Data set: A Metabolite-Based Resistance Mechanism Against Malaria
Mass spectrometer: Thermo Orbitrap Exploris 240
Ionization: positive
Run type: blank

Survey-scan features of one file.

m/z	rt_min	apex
330.227	0.83	5.8e4
412.326	0.83	5.2e4
340.232	0.83	5.0e4
470.295	0.83	5.0e4
344.242	0.83	4.5e4
288.216	0.83	4.2e4
79.041	0.83	3.9e4
101.059	0.83	3.7e4
288.138	0.83	3.2e4
366.248	0.83	3.0e4
404.263	0.83	3.0e4
410.274	0.83	2.8e4
332.318	0.83	2.7e4
225.148	0.83	2.7e4
386.253	0.83	2.5e4
242.284	0.84	7.5e4
426.269	0.84	5.4e4
280.211	0.84	4.9e4
382.243	0.84	4.4e4
330.191	0.84	4.2e4
370.259	0.84	4.1e4
180.102	0.84	4.0e4
360.237	0.84	4.0e4
388.269	0.84	3.6e4
274.165	0.84	3.6e4
286.165	0.84	2.9e4
332.320	0.84	2.7e4
362.217	0.84	2.7e4
211.133	0.86	5.3e4
364.232	0.86	4.5e4
380.191	0.86	4.0e4
408.222	0.86	3.8e4
233.174	0.86	3.4e4
338.217	0.86	3.3e4
376.232	0.86	3.1e4
229.143	0.86	2.6e4
352.232	0.87	7.0e4
227.164	0.87	7.0e4
117.091	0.87	6.7e4
235.154	0.87	6.4e4
257.222	0.87	5.8e4
252.180	0.87	4.4e4
270.279	0.87	4.4e4
318.190	0.87	4.2e4
400.290	0.87	3.9e4
332.243	0.87	3.7e4
209.153	0.87	2.9e4
384.258	0.87	2.7e4
339.237	0.87	2.6e4
306.191	0.87	2.5e4
280.175	0.87	2.5e4
153.091	0.87	2.4e4
292.227	0.87	2.1e4
356.227	0.89	7.3e4
274.201	0.89	6.7e4
325.248	0.89	5.0e4
460.292	0.89	4.5e4
304.211	0.89	3.7e4
173.117	0.89	3.7e4
416.266	0.89	2.9e4
183.101	0.89	2.9e4
511.327	0.90	7.2e4
489.314	0.90	6.7e4
87.044	0.90	6.3e4
356.221	0.90	5.9e4
324.201	0.90	5.8e4
184.133	0.90	5.7e4
152.107	0.92	7.4e4
158.117	0.92	7.4e4
201.159	0.92	6.1e4
255.159	0.92	5.8e4
178.159	0.92	5.7e4
246.170	0.92	5.4e4
430.264	0.92	5.0e4
149.953	0.93	7.5e4
221.119	0.93	6.6e4
210.112	0.93	6.4e4
144.138	0.93	4.9e4
180.138	0.93	4.9e4
166.122	0.93	2.9e4
225.126	0.95	7.4e4
141.993	0.95	7.2e4
134.117	0.95	3.9e4
196.133	0.95	3.9e4
110.060	0.95	2.3e4
73.076	0.96	7.1e4
129.102	0.96	5.5e4
163.123	0.96	4.4e4
185.164	0.96	3.4e4
142.097	0.96	3.1e4
111.519	0.96	3.0e4
114.128	0.96	2.7e4
103.131	0.96	2.7e4
102.091	0.96	2.2e4
323.885	0.96	1.8e4
165.102	0.96	1.7e4
199.988	0.96	1.6e4
98.071	0.98	6.9e4
69.045	0.98	6.4e4
104.107	0.98	5.1e4
